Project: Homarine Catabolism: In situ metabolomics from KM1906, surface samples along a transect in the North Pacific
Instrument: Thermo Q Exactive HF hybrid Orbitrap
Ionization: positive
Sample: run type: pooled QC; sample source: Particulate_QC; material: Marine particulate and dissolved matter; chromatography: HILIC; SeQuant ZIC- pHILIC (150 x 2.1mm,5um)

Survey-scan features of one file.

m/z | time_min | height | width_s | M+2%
102.022 | 18.43 | 3.7e5 | 14 | -
84.012 | 18.55 | 4.5e5 | 245 | -
116.002 | 18.61 | 4.0e5 | 41 | -
102.022 | 18.66 | 3.7e5 | 16 | -
95.050 | 18.67 | 2.7e5 | 20 | -
75.056 | 18.73 | 5.1e5 | 28 | -
102.022 | 18.79 | 3.6e5 | 17 | -
118.035 | 18.88 | 3.2e5 | 234 | -
140.004 | 18.91 | 3.7e5 | 75 | -
82.538 | 18.96 | 3.7e5 | 233 | -
102.022 | 19.08 | 3.5e5 | 13 | -
84.012 | 19.16 | 3.9e5 | 52 | -
83.061 | 19.20 | 3.6e5 | 6 | -
95.044 | 19.29 | 3.8e5 | 65 | -
102.022 | 19.37 | 3.8e5 | 30 | -
60.045 | 19.38 | 6.1e5 | 44 | -
75.056 | 19.44 | 4.6e5 | 31 | -
95.044 | 19.44 | 3.9e5 | 5 | -
83.061 | 19.50 | 4.1e5 | 27 | -
95.050 | 19.64 | 2.5e5 | 25 | -
116.002 | 19.70 | 3.8e5 | 58 | -
104.071 | 19.71 | 4.0e5 | 69 | -
118.035 | 19.77 | 3.5e5 | 54 | -
82.538 | 19.80 | 4.5e5 | 51 | -
83.061 | 19.85 | 3.6e5 | 26 | -
95.050 | 19.89 | 2.7e5 | 16 | -
118.035 | 19.94 | 3.7e5 | 9 | -
94.546 | 19.96 | 3.1e5 | 100 | -
95.050 | 20.05 | 2.9e5 | 13 | -
95.044 | 20.09 | 3.2e5 | 19 | -
60.045 | 20.26 | 6.7e5 | 70 | -
83.061 | 20.27 | 3.7e5 | 12 | -
82.538 | 20.33 | 3.8e5 | 29 | -
118.035 | 20.35 | 3.7e5 | 29 | -
83.061 | 20.36 | 3.3e5 | 6 | -
94.546 | 20.41 | 2.9e5 | 22 | -
118.035 | 20.53 | 3.8e5 | 13 | -
95.044 | 20.59 | 3.3e5 | 30 | -
83.061 | 20.61 | 3.2e5 | 11 | -
60.045 | 20.67 | 6.0e5 | 6 | -
83.061 | 20.68 | 3.3e5 | 34 | -
94.546 | 20.68 | 2.5e5 | 27 | -
102.022 | 20.73 | 4.4e5 | 62 | -
102.022 | 20.82 | 4.2e5 | 8 | -
95.050 | 20.83 | 3.0e5 | 38 | -
94.546 | 20.94 | 2.6e5 | 50 | -
82.538 | 21.13 | 3.8e5 | 12 | -
102.022 | 21.16 | 4.7e5 | 35 | -
95.050 | 21.16 | 3.6e5 | 21 | -
95.050 | 21.39 | 3.2e5 | 11 | -
82.538 | 21.47 | 4.5e5 | 16 | -
95.050 | 21.48 | 3.1e5 | 4 | -
82.538 | 21.60 | 4.1e5 | 5 | -
83.061 | 21.65 | 3.1e5 | 28 | -
95.050 | 21.66 | 3.8e5 | 24 | -
94.546 | 21.69 | 2.7e5 | 21 | -
95.044 | 21.75 | 3.3e5 | 33 | -
